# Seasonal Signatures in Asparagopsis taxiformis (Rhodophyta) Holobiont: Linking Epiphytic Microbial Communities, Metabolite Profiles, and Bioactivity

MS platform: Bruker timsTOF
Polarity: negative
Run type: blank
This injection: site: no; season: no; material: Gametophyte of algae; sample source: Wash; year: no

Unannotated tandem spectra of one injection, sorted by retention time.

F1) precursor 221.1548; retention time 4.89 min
221.156 | 1000; 220.148 | 155

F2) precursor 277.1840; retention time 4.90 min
277.185 | 1000; 260.159 | 207; 233.186 | 218

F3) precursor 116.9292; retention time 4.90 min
116.929 | 1000; 100.927 | 624

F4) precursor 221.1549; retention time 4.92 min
221.153 | 1000; 220.145 | 238

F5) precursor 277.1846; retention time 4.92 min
277.185 | 1000

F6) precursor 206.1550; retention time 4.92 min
206.156 | 1000; 192.116 | 146; 166.951 | 110; 162.960 | 99

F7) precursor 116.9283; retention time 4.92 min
116.926 | 745; 100.927 | 1000

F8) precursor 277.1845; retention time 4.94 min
277.186 | 1000; 211.037 | 104

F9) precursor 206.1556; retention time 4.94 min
206.155 | 1000; 162.963 | 125

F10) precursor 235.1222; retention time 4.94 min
235.121 | 908; 220.096 | 395; 218.098 | 437; 177.094 | 1000; 155.972 | 311; 134.036 | 538

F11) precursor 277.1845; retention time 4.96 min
277.186 | 1000

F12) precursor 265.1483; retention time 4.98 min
265.148 | 1000

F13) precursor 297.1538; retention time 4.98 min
297.158 | 1000; 206.950 | 350

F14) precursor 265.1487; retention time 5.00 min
265.148 | 1000

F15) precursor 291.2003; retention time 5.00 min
291.200 | 1000; 235.119 | 433

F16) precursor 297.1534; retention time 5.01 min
297.154 | 1000; 186.709 | 667; 183.011 | 846

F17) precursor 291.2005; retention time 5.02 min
291.200 | 1000; 236.107 | 181

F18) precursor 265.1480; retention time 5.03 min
265.154 | 726; 265.145 | 1000

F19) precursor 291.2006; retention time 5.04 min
291.199 | 1000; 235.119 | 224

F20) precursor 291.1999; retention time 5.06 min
291.199 | 1000; 235.123 | 331

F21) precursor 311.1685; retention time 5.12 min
311.171 | 1000; 246.929 | 69; 188.940 | 70

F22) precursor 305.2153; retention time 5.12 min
305.217 | 1000

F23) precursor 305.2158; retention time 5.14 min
305.216 | 1000; 219.091 | 218

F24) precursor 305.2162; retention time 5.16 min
305.216 | 1000; 294.902 | 232

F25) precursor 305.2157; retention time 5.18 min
305.216 | 1000; 289.167 | 263; 248.899 | 120; 219.089 | 120

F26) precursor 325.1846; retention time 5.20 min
325.183 | 1000; 188.940 | 93

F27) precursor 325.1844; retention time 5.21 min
325.185 | 1000; 312.909 | 58; 183.013 | 121

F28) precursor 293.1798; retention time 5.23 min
293.181 | 1000; 221.154 | 236; 206.951 | 183; 188.941 | 392

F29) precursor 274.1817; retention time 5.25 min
274.182 | 330; 242.103 | 159; 217.110 | 1000; 206.948 | 183; 188.939 | 513; 162.960 | 124

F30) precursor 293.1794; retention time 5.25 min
293.178 | 1000; 236.108 | 372; 221.157 | 220; 221.147 | 166; 209.013 | 170; 188.940 | 561

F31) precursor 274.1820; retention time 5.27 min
274.182 | 649; 218.114 | 265; 217.108 | 1000; 206.949 | 332; 189.942 | 190; 188.939 | 972; 126.906 | 208

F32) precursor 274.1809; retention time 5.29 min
274.184 | 336; 218.114 | 284; 217.111 | 1000; 188.937 | 614

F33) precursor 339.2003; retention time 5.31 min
339.200 | 1000; 198.780 | 144

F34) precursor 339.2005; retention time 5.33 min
339.200 | 1000

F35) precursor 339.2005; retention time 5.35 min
339.200 | 1000

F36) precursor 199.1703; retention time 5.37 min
199.171 | 1000; 188.164 | 356

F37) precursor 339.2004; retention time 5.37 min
339.201 | 1000; 116.928 | 151

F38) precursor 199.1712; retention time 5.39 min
199.171 | 1000

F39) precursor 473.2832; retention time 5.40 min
473.396 | 90; 473.376 | 79; 473.283 | 1000

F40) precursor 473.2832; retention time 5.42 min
473.283 | 1000; 328.940 | 78; 299.176 | 70; 255.229 | 69

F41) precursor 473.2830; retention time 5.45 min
473.283 | 1000; 389.246 | 96

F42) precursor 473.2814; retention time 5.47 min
473.284 | 1000; 412.879 | 182

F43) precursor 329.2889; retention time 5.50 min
329.290 | 1000; 313.252 | 93; 311.279 | 129; 302.154 | 72; 269.241 | 84

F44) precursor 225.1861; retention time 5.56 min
225.186 | 1000

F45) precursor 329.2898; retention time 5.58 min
329.291 | 1000; 313.253 | 202

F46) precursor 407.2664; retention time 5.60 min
407.265 | 256; 390.256 | 242; 389.256 | 1000; 389.229 | 46

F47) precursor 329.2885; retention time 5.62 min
329.289 | 1000; 313.258 | 64; 311.279 | 105; 228.922 | 40; 188.943 | 45

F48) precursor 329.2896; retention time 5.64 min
329.290 | 1000; 314.899 | 40; 313.251 | 57; 311.278 | 78

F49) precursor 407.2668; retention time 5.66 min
407.266 | 445; 391.237 | 86; 390.258 | 311; 389.257 | 1000

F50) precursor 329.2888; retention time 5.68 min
329.289 | 1000; 313.257 | 133; 311.277 | 123; 220.207 | 36

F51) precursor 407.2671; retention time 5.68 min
407.266 | 238; 392.235 | 63; 390.259 | 367; 389.255 | 1000

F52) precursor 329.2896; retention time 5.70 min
329.288 | 1000; 313.259 | 65; 311.276 | 109; 270.851 | 38

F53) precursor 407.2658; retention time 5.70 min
407.265 | 216; 391.262 | 64; 390.256 | 178; 389.255 | 1000; 235.166 | 54

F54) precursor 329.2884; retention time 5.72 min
329.288 | 1000; 327.270 | 54; 313.257 | 71; 311.275 | 104

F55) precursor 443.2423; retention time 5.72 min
425.129 | 297; 366.164 | 223; 365.164 | 1000; 358.317 | 246

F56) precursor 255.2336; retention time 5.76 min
255.233 | 1000; 188.939 | 101

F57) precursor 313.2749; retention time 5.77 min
255.232 | 1000

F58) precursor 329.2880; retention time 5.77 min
329.289 | 1000; 314.259 | 30; 313.260 | 65; 312.281 | 24; 246.897 | 25; 245.887 | 24; 236.107 | 25

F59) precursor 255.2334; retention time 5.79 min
255.233 | 1000

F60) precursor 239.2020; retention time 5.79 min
239.202 | 938; 221.070 | 1000; 126.412 | 771

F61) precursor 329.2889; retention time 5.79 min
329.289 | 1000; 313.259 | 116; 312.277 | 34; 311.278 | 134

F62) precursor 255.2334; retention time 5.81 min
255.234 | 1000; 154.947 | 41

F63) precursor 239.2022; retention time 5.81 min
239.205 | 790; 222.068 | 741; 221.072 | 778; 221.066 | 1000; 204.061 | 741

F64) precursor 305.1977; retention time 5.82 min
305.199 | 480; 290.167 | 228; 289.166 | 584; 220.086 | 332; 219.088 | 1000

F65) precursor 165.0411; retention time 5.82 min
149.006 | 1000

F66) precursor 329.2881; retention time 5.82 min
329.289 | 1000; 313.254 | 46; 312.279 | 55; 311.280 | 82; 295.242 | 45

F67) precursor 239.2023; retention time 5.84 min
239.202 | 341; 222.065 | 317; 221.069 | 1000

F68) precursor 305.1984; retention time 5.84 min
305.200 | 409; 289.168 | 702; 220.088 | 148; 219.089 | 1000; 145.069 | 142

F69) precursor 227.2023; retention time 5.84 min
227.203 | 1000

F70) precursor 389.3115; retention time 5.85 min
331.261 | 1000

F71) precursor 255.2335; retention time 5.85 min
255.233 | 1000; 135.031 | 36

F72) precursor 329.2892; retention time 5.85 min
329.288 | 1000; 313.257 | 100; 312.283 | 40; 311.276 | 102; 311.262 | 31

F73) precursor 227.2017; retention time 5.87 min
227.204 | 1000

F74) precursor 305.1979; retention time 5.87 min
305.196 | 394; 290.167 | 319; 289.169 | 731; 220.090 | 330; 219.087 | 1000

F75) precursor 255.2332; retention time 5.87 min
255.232 | 1000

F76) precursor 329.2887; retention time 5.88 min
329.289 | 1000; 313.255 | 97; 312.277 | 32; 311.275 | 85

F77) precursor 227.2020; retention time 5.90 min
227.202 | 1000; 209.192 | 48

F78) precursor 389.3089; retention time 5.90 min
228.201 | 758; 227.204 | 1000

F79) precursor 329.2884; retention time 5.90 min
329.288 | 1000; 313.256 | 45; 311.278 | 65

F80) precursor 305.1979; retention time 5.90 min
305.198 | 837; 289.164 | 694; 220.089 | 241; 219.088 | 1000

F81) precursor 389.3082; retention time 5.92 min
329.286 | 1000; 305.199 | 881

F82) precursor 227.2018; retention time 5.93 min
227.202 | 1000; 209.192 | 47; 101.059 | 35

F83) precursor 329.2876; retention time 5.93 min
329.289 | 1000; 314.257 | 22; 313.259 | 48; 311.280 | 102; 115.020 | 26

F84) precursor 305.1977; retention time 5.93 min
305.197 | 358; 290.174 | 127; 289.168 | 419; 289.156 | 106; 220.093 | 235; 219.087 | 1000; 203.057 | 77; 161.101 | 77

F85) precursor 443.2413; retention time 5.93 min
279.227 | 1000

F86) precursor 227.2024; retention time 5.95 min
227.202 | 1000

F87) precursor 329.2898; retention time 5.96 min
329.288 | 1000; 313.258 | 85; 312.277 | 34; 311.281 | 67

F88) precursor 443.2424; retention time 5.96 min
358.176 | 1000

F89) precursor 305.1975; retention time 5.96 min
305.197 | 459; 290.168 | 199; 289.168 | 307; 219.088 | 1000

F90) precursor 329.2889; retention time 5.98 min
329.288 | 1000; 313.260 | 95; 311.289 | 22; 311.277 | 36; 266.822 | 24; 221.154 | 28

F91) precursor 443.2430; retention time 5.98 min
112.984 | 1000
